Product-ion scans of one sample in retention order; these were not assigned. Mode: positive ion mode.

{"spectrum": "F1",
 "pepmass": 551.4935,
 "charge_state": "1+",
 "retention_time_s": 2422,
 "peakList": [[219.1887,19],[220.2153,25],[237.1690,71],[238.1702,100],[239.1935,100],[240.2553,81],[294.1527,18],[477.5818,22],[533.5647,60],[534.5740,20]]}

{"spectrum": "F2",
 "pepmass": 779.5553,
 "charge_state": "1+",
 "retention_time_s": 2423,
 "peakList": [[361.2132,17],[525.3456,38],[594.6365,14],[625.5865,23],[638.5240,18],[683.4385,22],[716.6240,19],[734.8064,16],[761.5498,100],[762.4735,13]]}

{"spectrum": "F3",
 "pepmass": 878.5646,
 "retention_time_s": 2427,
 "peakList": [[287.0471,57],[608.6190,15],[693.5225,82],[720.5532,13],[791.5812,92],[792.4583,27],[818.6960,28],[844.2009,17],[860.7177,100],[861.6254,13]]}

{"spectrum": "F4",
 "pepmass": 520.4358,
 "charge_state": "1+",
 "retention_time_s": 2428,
 "peakList": [[282.0689,13],[390.3189,11],[439.2758,11],[457.2096,31],[460.4316,13],[475.2629,100],[502.3943,82],[503.3495,69],[504.2558,30],[512.2055,12]]}

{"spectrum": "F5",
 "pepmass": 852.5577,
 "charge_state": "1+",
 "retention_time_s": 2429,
 "peakList": [[524.4176,17],[653.6671,15],[667.5243,100],[698.4865,16],[765.5446,70],[767.5500,34],[771.7192,17],[794.5791,38],[834.5922,89],[835.6210,18]]}

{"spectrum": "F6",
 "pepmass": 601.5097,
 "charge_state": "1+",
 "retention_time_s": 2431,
 "peakList": [[269.1902,4],[270.1733,6],[271.2715,4],[313.2664,54],[314.2608,100],[315.2866,57],[583.4788,9]]}

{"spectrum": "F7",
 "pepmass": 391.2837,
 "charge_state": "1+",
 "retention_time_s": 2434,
 "peakList": [[71.0879,13],[113.0946,35],[148.9712,100],[166.9840,22],[261.0185,24],[279.1022,95],[279.7475,4],[373.3480,6]]}

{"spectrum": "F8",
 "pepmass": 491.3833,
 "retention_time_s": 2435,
 "peakList": [[403.2052,3],[445.3683,15],[446.3583,100],[473.4248,12],[474.3674,4]]}

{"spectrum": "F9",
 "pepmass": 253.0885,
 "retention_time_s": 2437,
 "peakList": [[59.0840,44],[169.0877,12],[179.1654,8],[193.0048,18],[194.9741,67],[197.1100,8],[207.2466,14],[210.9545,100],[217.1526,15],[235.1036,79]]}

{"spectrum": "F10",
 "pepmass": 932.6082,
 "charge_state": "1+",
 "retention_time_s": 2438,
 "peakList": [[510.3214,14],[625.5696,18],[626.7629,22],[627.6467,48],[671.5442,12],[672.5884,100],[676.5502,12],[747.5427,13],[896.7365,17],[914.4933,56]]}

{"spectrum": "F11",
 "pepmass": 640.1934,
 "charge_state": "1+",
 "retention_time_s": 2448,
 "peakList": [[281.0024,92],[297.1092,88],[355.1321,38],[455.3456,27],[577.5325,43],[583.2769,30],[594.7126,47],[595.3626,100],[621.6705,33],[622.4478,35]]}

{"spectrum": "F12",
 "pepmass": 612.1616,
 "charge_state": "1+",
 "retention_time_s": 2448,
 "peakList": [[149.0448,14],[221.0838,12],[223.0636,38],[281.0509,58],[285.0092,21],[287.0067,10],[299.0617,63],[355.0694,100],[356.0711,23],[357.0674,58]]}

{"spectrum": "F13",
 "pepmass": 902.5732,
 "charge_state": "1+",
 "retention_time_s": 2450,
 "peakList": [[184.0730,16],[286.9900,100],[305.0022,8],[437.2047,10],[485.1998,15],[509.6903,7],[565.1042,7],[606.9479,6],[737.5031,6],[822.5566,6]]}

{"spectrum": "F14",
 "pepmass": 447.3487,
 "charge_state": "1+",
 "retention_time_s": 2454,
 "peakList": [[83.0840,6],[85.1098,32],[99.1120,19],[141.0648,90],[148.9818,6],[167.0132,6],[289.1010,79],[307.1920,100]]}

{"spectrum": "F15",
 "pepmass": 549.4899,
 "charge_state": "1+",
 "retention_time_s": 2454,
 "peakList": [[123.0475,12],[135.0429,15],[137.0438,13],[149.1549,9],[219.1885,30],[237.1820,100],[239.1899,68],[293.2318,14],[313.2701,13],[475.4987,14]]}

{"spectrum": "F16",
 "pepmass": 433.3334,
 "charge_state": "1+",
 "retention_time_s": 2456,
 "peakList": [[85.1176,22],[127.0480,43],[141.0511,53],[148.9550,43],[275.0925,100],[289.1366,90],[293.1071,18],[307.1848,21],[320.8730,18],[322.9168,14]]}

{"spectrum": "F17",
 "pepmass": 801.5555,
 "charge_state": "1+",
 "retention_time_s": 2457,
 "peakList": [[203.1339,7],[219.1578,100],[560.2781,4],[728.3202,11],[784.4277,41]]}

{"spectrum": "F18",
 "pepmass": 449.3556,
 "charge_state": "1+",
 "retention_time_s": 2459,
 "peakList": [[85.1050,36],[99.0715,24],[141.1105,100],[142.0957,88],[289.2125,22],[290.1680,59],[291.1596,60],[308.2184,72],[309.1886,94],[431.3716,22]]}

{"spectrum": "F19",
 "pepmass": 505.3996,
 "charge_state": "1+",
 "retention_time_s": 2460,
 "peakList": [[283.1001,36],[343.0074,20],[442.3370,27],[445.4134,73],[447.2629,20],[460.3364,33],[469.3731,23],[487.3568,100],[488.2690,79],[489.1244,30]]}

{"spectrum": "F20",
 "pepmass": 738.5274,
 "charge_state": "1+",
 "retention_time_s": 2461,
 "peakList": [[184.0946,29],[473.5469,31],[475.4007,41],[549.7192,30],[566.6534,64],[597.5593,40],[602.6725,45],[657.6404,31],[675.6019,59],[720.6639,100]]}

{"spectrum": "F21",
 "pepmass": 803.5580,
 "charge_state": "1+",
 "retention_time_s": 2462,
 "peakList": [[184.0731,92],[185.0773,12],[219.1738,100],[220.1775,81],[221.1827,8],[232.8033,6],[340.0043,6],[588.8828,5],[602.4824,5],[750.4828,7]]}

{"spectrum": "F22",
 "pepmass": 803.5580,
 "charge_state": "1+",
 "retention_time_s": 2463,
 "peakList": [[203.0613,5],[204.1923,5],[219.1185,100],[220.0919,80],[221.0559,20],[618.5592,7],[729.4407,7],[730.5151,16],[784.5543,5],[786.3760,90]]}

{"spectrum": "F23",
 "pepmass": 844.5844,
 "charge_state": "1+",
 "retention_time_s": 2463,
 "peakList": [[339.3538,8],[486.4294,7],[625.5953,6],[627.6512,7],[649.5735,28],[659.6802,100],[672.6539,12],[785.6196,8],[788.5782,15],[826.6207,18]]}

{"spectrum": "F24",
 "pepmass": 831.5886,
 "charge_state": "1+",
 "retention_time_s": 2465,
 "peakList": [[184.0729,15],[207.9985,4],[219.1740,100],[220.1772,74],[221.1808,16]]}

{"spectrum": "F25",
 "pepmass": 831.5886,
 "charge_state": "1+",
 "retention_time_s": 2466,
 "peakList": [[203.1979,7],[204.1578,4],[219.0766,100],[220.0806,60],[221.1268,19],[646.5153,9],[744.6024,4],[771.4861,4],[813.7131,8]]}

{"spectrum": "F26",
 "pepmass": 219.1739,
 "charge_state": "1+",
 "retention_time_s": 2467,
 "peakList": [[135.0753,36],[145.1105,50],[159.1532,71],[161.0957,39],[163.1102,83],[177.0174,33],[177.9696,49],[191.0782,24],[201.1287,100],[202.1253,21]]}

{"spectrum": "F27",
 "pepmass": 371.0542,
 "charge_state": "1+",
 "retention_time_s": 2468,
 "peakList": [[128.9702,9],[147.0291,9],[194.9874,22],[241.1521,7],[259.1829,29],[294.9701,9],[311.0767,9],[329.0219,100],[353.1324,27],[355.1086,26]]}

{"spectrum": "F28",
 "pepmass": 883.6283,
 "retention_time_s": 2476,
 "peakList": [[282.9710,43],[601.5214,9],[621.6180,21],[622.5198,20],[623.5211,100],[665.5071,12],[698.6794,9],[796.5947,11],[842.4906,18],[865.6625,16]]}

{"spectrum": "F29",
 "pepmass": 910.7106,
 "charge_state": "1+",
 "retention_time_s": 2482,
 "peakList": [[283.0752,19],[648.5813,24],[649.6105,48],[650.7525,100],[651.7288,21],[765.5828,31],[823.5577,20],[824.7030,31],[892.6466,41],[893.6367,16]]}

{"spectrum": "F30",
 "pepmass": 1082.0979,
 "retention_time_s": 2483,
 "peakList": [[573.1335,13],[601.0967,41],[929.6542,3],[941.8175,4],[1063.4940,8],[1065.0594,100]]}

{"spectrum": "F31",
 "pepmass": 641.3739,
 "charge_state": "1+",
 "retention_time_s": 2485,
 "peakList": [[194.9395,100],[195.9791,19],[355.0878,18],[371.0688,43],[445.1231,30],[579.5894,24],[593.1356,82],[597.3702,13],[624.5459,19],[625.5314,13]]}

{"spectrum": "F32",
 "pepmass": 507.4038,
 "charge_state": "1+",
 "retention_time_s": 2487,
 "peakList": [[155.1500,14],[253.0331,11],[444.3614,11],[447.2574,13],[448.4218,22],[449.2493,14],[461.3834,11],[462.3408,89],[488.5185,10],[489.4490,100]]}

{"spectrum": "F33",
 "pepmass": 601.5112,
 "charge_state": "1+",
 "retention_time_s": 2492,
 "peakList": [[263.2570,5],[265.1943,8],[269.0829,6],[270.1673,7],[313.2223,60],[314.2407,100],[315.2125,59],[319.2374,8],[583.3947,6],[601.5049,27]]}

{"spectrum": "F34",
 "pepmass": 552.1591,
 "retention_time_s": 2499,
 "peakList": [[237.0030,100],[311.0652,4],[503.0737,3],[534.8767,13]]}

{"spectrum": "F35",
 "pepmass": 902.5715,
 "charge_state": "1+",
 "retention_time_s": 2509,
 "peakList": [[286.9705,100],[455.4157,37],[456.4596,25],[469.4964,45],[470.4212,29],[717.5653,18],[800.6177,16],[815.5614,35],[817.5942,48],[884.4611,53]]}

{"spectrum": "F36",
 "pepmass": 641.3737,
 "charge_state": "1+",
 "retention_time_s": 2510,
 "peakList": [[195.0083,100],[469.4738,3],[585.4661,3],[595.6736,4],[596.5472,3],[623.5668,10]]}

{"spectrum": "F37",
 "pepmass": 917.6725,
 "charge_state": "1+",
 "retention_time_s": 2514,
 "peakList": [[469.3716,56],[470.3375,100],[471.3527,59],[899.8383,4]]}

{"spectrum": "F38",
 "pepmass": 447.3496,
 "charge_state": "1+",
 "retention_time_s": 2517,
 "peakList": [[99.1143,22],[141.1193,94],[148.9894,5],[288.0810,4],[289.1304,100],[289.8105,3],[307.1885,47]]}

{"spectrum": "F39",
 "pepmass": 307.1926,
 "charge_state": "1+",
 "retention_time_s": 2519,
 "peakList": [[85.0978,21],[99.1333,9],[141.0965,24],[148.9973,100],[167.0112,39],[289.1714,27]]}

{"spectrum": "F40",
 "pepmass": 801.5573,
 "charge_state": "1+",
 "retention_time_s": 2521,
 "peakList": [[183.9965,3],[203.1021,6],[219.0996,100],[560.3727,4],[616.4149,5],[629.5255,5],[728.3010,9],[783.6852,14],[784.5232,41]]}

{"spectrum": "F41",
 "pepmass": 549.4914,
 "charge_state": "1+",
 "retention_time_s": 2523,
 "peakList": [[123.0711,7],[135.0382,9],[137.0879,7],[219.2291,20],[237.2177,52],[239.1920,29],[313.2617,100],[475.5678,6],[531.5606,14],[541.0441,6]]}

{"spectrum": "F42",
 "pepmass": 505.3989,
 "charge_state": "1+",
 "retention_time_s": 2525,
 "peakList": [[283.1188,30],[291.3414,22],[311.1932,18],[417.2605,34],[430.4804,19],[460.0988,100],[460.7462,22],[474.2912,18],[487.5830,39],[488.9789,19]]}

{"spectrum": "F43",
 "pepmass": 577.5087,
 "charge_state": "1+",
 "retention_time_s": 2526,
 "peakList": [[163.1342,18],[239.2040,40],[240.1900,45],[263.1732,53],[264.1658,73],[265.1645,42],[319.2342,47],[320.2314,100],[321.2197,49],[503.5426,36]]}

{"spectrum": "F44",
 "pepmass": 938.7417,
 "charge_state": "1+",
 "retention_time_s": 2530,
 "peakList": [[307.3134,19],[608.4086,21],[617.4359,17],[792.7333,45],[793.5769,22],[820.5804,21],[882.6963,22],[895.6189,25],[920.7048,100],[921.6176,25]]}

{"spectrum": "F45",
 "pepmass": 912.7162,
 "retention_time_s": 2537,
 "peakList": [[649.5568,100],[652.5271,23],[653.5909,21],[727.6533,17],[792.5796,38],[793.6505,15],[825.4431,17],[849.5544,25],[852.6730,20],[894.7531,33]]}

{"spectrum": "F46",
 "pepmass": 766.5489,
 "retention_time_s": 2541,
 "peakList": [[184.0458,6],[437.2476,4],[549.4885,100],[625.5289,37],[703.6011,4],[721.5945,5],[748.5914,14],[749.5723,8]]}

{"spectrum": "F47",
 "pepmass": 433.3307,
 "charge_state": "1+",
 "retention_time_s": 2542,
 "peakList": [[85.1217,20],[127.0265,47],[141.0457,52],[148.9331,32],[275.0485,100],[289.0375,90],[293.1125,19],[307.1281,18],[320.8699,31],[322.8714,24]]}

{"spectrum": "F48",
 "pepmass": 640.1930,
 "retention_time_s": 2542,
 "peakList": [[109.1018,4],[202.9883,5],[223.0632,42],[225.0427,13],[281.0508,51],[283.2651,6],[285.0092,17],[299.0614,54],[355.0692,100],[447.3438,5]]}

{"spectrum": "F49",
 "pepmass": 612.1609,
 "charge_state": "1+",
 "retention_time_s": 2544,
 "peakList": [[149.0449,31],[221.0840,33],[223.0645,29],[281.0514,34],[285.0095,44],[287.0067,25],[299.0616,49],[355.0696,90],[356.0704,35],[357.0675,100]]}

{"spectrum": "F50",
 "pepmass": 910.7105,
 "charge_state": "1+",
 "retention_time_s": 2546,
 "peakList": [[648.6699,16],[650.5472,18],[738.5184,10],[791.6660,100],[792.7290,14],[823.7966,9],[829.6910,9],[850.4163,12],[861.2434,9],[892.7961,32]]}

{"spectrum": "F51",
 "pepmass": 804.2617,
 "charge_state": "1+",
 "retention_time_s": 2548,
 "peakList": [[281.0142,45],[355.0635,32],[371.0683,61],[429.1074,47],[445.1158,49],[503.1448,100],[519.1345,25],[523.2101,16],[619.6095,16],[741.1414,61]]}

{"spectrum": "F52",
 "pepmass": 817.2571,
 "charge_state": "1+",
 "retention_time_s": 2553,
 "peakList": [[184.0732,100],[185.0777,8],[195.0032,6],[198.9741,34],[219.1741,27],[313.2751,25],[314.2763,10],[447.3359,7],[599.4992,8],[600.5062,17]]}

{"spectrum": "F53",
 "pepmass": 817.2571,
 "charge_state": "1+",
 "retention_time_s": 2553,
 "peakList": [[183.9687,4],[219.0945,8],[313.2819,4],[599.4959,100],[600.5144,82],[631.4445,7],[632.5623,9],[744.2800,12],[799.6060,4]]}

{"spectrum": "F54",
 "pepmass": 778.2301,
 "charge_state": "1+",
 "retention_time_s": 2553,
 "peakList": [[174.0845,7],[184.0731,100],[223.0641,8],[286.0098,8],[355.0698,12],[357.0695,10],[359.0272,9],[390.4128,6],[447.3496,6],[470.5073,6]]}

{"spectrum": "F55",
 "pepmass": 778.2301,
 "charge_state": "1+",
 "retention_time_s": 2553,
 "peakList": [[281.0529,10],[357.1480,9],[371.0497,10],[373.1480,11],[431.1308,15],[447.1429,10],[503.1708,11],[504.1136,14],[505.1139,28],[743.1002,100]]}

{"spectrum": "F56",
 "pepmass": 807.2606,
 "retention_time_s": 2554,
 "peakList": [[184.0504,35],[282.0067,35],[373.1272,54],[432.2828,34],[447.2477,32],[448.2116,35],[504.2207,43],[505.1401,48],[506.1968,53],[744.1226,100]]}

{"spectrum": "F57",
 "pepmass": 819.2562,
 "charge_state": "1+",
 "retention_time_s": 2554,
 "peakList": [[184.0727,26],[195.0025,100],[285.0156,4],[449.3468,5],[496.5912,4],[625.5204,9],[647.4984,18],[668.2429,4],[756.0411,4],[770.2980,4]]}

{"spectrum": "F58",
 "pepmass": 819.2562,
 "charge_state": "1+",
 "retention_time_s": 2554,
 "peakList": [[194.9133,7],[575.6287,8],[601.5630,22],[602.4987,13],[625.6862,13],[633.6904,9],[634.6147,14],[647.5435,100],[665.5796,7],[801.6700,7]]}

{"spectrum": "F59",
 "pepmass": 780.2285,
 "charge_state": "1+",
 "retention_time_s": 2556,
 "peakList": [[184.0186,13],[431.1165,18],[447.1923,17],[448.2697,14],[505.2143,28],[506.1819,18],[507.1460,26],[744.6525,33],[745.2778,100],[762.6278,21]]}

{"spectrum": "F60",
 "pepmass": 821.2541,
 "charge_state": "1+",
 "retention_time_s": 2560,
 "peakList": [[184.0318,26],[195.0001,10],[575.6354,10],[576.6340,12],[626.7396,19],[636.6484,8],[648.5504,100],[649.6059,35],[802.7212,10],[803.6423,24]]}

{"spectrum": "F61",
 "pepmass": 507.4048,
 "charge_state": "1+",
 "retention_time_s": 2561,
 "peakList": [[155.0602,13],[156.0950,8],[349.2460,9],[447.3145,7],[448.4570,20],[461.5360,20],[462.4463,100],[465.2734,6],[489.3811,55],[490.4591,12]]}

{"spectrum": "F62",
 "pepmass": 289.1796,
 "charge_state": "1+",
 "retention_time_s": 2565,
 "peakList": [[106.0788,49],[187.1582,16],[215.2021,15],[228.1437,14],[229.1092,23],[233.2043,16],[244.0417,18],[247.1492,20],[271.2166,100],[272.1029,13]]}

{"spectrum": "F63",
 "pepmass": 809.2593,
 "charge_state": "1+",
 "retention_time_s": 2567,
 "peakList": [[183.9878,58],[432.1037,25],[505.1337,23],[506.1419,30],[507.1405,29],[508.1622,22],[623.5422,64],[624.5765,100],[746.2218,67],[790.6893,27]]}

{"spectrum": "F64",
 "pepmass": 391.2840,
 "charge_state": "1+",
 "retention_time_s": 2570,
 "peakList": [[71.0973,13],[113.0567,36],[148.9928,95],[167.0014,20],[260.9183,25],[279.1447,100],[373.3269,6]]}

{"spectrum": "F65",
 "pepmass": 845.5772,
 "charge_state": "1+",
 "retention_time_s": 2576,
 "peakList": [[219.0974,42],[507.2328,9],[576.2655,100],[599.6433,10],[600.5936,25],[601.6257,58],[628.5393,23],[632.1949,23],[660.6587,26],[827.6543,11]]}

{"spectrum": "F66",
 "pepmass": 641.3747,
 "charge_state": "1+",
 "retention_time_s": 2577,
 "peakList": [[194.9712,100],[282.9469,19],[355.2574,26],[371.0207,27],[445.1913,29],[593.2321,61],[597.2585,36],[607.2471,21],[624.6488,41],[625.5775,21]]}

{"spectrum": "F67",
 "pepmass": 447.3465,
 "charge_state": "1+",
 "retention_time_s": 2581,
 "peakList": [[99.0742,12],[141.0639,53],[148.9486,3],[289.0669,100],[307.1529,15]]}

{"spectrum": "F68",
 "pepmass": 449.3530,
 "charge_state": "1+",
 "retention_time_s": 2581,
 "peakList": [[99.1209,21],[100.0774,13],[141.0876,73],[142.0958,57],[143.0529,15],[289.1487,40],[290.1770,100],[291.1461,96],[308.2922,15],[309.1941,19]]}

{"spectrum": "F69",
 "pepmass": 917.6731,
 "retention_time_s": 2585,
 "peakList": [[469.3795,54],[470.3831,100],[471.3730,61],[899.5610,7]]}

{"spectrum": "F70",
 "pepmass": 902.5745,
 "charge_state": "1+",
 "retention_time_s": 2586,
 "peakList": [[287.0517,100],[455.4233,38],[469.4723,73],[470.4250,38],[791.6233,98],[792.5536,38],[815.5302,75],[817.5293,89],[842.5457,55],[884.7979,82]]}

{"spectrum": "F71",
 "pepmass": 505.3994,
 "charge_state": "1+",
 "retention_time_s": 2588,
 "peakList": [[281.0655,23],[283.2185,39],[284.8549,16],[343.0463,18],[445.1858,29],[446.4264,17],[459.4362,26],[460.4746,100],[487.4161,56],[488.4423,27]]}

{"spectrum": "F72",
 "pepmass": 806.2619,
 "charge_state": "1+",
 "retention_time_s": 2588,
 "peakList": [[281.0103,39],[281.9838,25],[371.0952,43],[373.1355,26],[431.1244,49],[447.1237,41],[503.1511,35],[504.2323,39],[505.1361,100],[743.2126,90]]}

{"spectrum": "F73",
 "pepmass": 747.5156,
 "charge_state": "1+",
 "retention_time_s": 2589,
 "peakList": [[148.9975,3],[184.0731,100],[185.0768,12],[434.2365,4],[463.2186,7]]}

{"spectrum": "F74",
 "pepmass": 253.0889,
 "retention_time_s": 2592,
 "peakList": [[153.1562,6],[168.9760,11],[175.1228,7],[193.0475,20],[195.0064,84],[197.2153,8],[207.1788,16],[210.9824,99],[217.2334,16],[235.1403,100]]}

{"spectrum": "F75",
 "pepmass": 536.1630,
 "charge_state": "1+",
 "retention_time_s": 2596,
 "peakList": [[149.0448,58],[167.0553,13],[221.0843,12],[223.0632,11],[281.0512,80],[299.0619,100],[341.0175,11],[344.9762,22],[359.0286,16],[415.0368,46]]}

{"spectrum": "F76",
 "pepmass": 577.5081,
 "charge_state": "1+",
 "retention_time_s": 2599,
 "peakList": [[239.1483,36],[264.2659,48],[265.2588,38],[319.2634,28],[320.2682,34],[321.2422,43],[503.5481,26],[517.3699,26],[559.5306,100],[560.4513,46]]}

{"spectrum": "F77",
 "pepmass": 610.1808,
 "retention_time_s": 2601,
 "peakList": [[149.0447,11],[221.0840,22],[239.0947,10],[281.0510,12],[285.0095,15],[299.0616,14],[355.0696,100],[400.9841,8],[415.0366,9],[418.9954,4]]}

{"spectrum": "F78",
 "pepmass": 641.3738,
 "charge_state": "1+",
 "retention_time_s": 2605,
 "peakList": [[194.9312,100],[341.3855,6],[456.4048,6],[560.6489,4],[567.6124,4],[578.5406,12],[581.3108,8],[595.9267,4],[623.2513,15],[624.1220,8]]}

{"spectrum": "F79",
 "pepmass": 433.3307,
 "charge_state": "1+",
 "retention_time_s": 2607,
 "peakList": [[85.0921,27],[127.0638,59],[141.1603,56],[148.9956,23],[275.0724,100],[289.0735,98],[293.1753,31],[307.1550,23],[320.9532,50],[322.9260,33]]}

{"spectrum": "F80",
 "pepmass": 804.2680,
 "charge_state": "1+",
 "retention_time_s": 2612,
 "peakList": [[184.0877,28],[281.0464,42],[355.1071,36],[371.0929,54],[429.1122,51],[445.1219,49],[503.1594,100],[619.6013,77],[741.1980,59],[786.6769,35]]}

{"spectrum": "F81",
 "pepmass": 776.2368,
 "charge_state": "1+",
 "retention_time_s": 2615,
 "peakList": [[184.1102,25],[281.0345,24],[355.0504,17],[371.1080,31],[429.0898,24],[445.1461,26],[503.1036,50],[591.6444,27],[741.1763,100],[758.7247,23]]}

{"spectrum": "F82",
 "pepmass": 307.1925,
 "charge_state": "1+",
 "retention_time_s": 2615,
 "peakList": [[109.1011,3],[149.0232,100],[251.0459,3]]}

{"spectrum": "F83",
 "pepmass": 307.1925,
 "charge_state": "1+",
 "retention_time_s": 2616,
 "peakList": [[141.0615,31],[148.9663,100],[166.9817,30],[249.0794,5],[251.2256,3],[289.1391,54]]}

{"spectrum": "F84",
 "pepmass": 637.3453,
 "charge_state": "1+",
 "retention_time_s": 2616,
 "peakList": [[243.0181,12],[255.0779,13],[281.1302,23],[311.1407,31],[337.1928,13],[367.2032,36],[375.1120,15],[385.2136,12],[431.1744,100],[637.3414,62]]}

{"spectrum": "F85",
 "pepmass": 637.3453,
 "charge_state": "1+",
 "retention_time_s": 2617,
 "peakList": [[229.0577,6],[285.1247,6],[297.1065,17],[337.2745,4],[353.1691,24],[367.2002,11],[375.1004,39],[431.1819,100],[432.2110,4],[581.3072,20]]}

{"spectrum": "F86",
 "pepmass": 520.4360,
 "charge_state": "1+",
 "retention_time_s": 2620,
 "peakList": [[381.2586,10],[390.2476,27],[417.4574,10],[439.3414,12],[447.4855,17],[475.3003,100],[484.5837,13],[502.3696,69],[503.2834,61],[511.9640,15]]}

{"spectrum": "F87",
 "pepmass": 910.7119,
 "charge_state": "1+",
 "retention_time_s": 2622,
 "peakList": [[283.0998,32],[649.4534,29],[650.6412,100],[651.6795,24],[725.6813,71],[791.6754,42],[823.5918,38],[824.5432,39],[850.5894,36],[892.5359,46]]}

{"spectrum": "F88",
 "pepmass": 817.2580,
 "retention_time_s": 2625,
 "peakList": [[183.9971,27],[198.9033,22],[599.6207,20],[600.5255,33],[631.5712,28],[632.6483,100],[645.6089,14],[772.5378,21],[798.7832,21],[799.6415,22]]}

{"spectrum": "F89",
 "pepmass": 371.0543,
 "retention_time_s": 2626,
 "peakList": [[129.0326,12],[146.9767,11],[194.9835,22],[241.1507,8],[259.1324,36],[294.9881,11],[310.9751,9],[328.9692,100],[353.0669,20],[355.0863,19]]}

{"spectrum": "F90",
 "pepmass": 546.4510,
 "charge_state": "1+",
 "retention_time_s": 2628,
 "peakList": [[447.3045,100],[483.4608,5],[486.2862,4],[488.3994,3],[501.3323,5],[504.7693,3],[528.3707,11],[529.4065,14]]}

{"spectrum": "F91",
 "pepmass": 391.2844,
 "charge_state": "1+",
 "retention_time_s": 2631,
 "peakList": [[113.0573,38],[148.9416,100],[166.9360,20],[261.0419,26],[279.1081,97],[373.2746,10]]}

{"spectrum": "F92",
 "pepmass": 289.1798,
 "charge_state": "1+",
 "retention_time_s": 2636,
 "peakList": [[106.1001,28],[191.1834,21],[205.1797,12],[229.2079,40],[231.2010,15],[244.2117,31],[245.9461,24],[253.1953,11],[271.2612,100],[272.1932,38]]}

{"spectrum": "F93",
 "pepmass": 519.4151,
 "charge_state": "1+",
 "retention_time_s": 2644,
 "peakList": [[313.2017,13],[327.2648,15],[415.0861,23],[459.3781,16],[473.7799,15],[474.4192,68],[500.8060,20],[501.5526,100],[502.5099,37],[503.2318,20]]}

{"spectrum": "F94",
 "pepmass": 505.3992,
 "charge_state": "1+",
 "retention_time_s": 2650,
 "peakList": [[281.0701,9],[283.0863,9],[347.2025,10],[424.8424,14],[445.3085,14],[449.3678,10],[459.5508,26],[460.4210,100],[487.3978,14],[488.4305,24]]}

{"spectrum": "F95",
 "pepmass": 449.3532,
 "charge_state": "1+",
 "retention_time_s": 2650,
 "peakList": [[99.0967,17],[141.0732,69],[142.1027,52],[143.1562,13],[289.2107,47],[290.1990,93],[291.1483,100],[308.2573,18],[309.2350,19],[431.3950,11]]}

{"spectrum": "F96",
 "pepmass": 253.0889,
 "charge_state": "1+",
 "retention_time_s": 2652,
 "peakList": [[165.1299,5],[183.1724,5],[193.1004,19],[194.9933,87],[197.2146,9],[207.1912,11],[211.0266,100],[217.1611,19],[225.2268,6],[235.1918,96]]}

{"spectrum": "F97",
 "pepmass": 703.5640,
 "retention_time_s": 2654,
 "peakList": [[184.0492,100],[185.0676,27],[186.0321,10],[685.5963,19]]}

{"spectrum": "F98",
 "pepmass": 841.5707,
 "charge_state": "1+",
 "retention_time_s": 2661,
 "peakList": [[625.6365,15],[655.7524,6],[656.7087,9],[657.6377,100],[723.6873,4],[757.6117,4],[783.5171,4],[824.7242,11]]}

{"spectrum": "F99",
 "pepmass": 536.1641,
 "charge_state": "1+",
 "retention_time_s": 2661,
 "peakList": [[149.0448,72],[167.0553,14],[221.0840,13],[225.0427,10],[281.0512,81],[299.0618,100],[326.9659,10],[344.9762,38],[359.0286,13],[415.0366,14]]}

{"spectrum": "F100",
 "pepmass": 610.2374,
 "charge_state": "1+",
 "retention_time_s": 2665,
 "peakList": [[104.1071,28],[149.0449,17],[184.0733,54],[221.0844,29],[239.0953,15],[281.0512,15],[285.0098,30],[299.0622,15],[355.0699,100],[400.9868,11]]}

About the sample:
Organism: Mus musculus
Mass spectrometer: LTQ Orbitrap Velos Pro
Study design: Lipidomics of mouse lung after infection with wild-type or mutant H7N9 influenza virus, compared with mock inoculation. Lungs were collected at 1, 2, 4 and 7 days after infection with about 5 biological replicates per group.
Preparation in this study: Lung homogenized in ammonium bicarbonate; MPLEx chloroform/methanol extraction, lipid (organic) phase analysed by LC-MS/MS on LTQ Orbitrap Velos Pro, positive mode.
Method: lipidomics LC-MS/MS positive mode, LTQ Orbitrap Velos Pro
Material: lung
Treatment: mock inoculation (PBS)
Time: 1 days
Title: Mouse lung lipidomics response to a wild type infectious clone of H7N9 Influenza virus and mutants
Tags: omics, lipidomics, H7N9
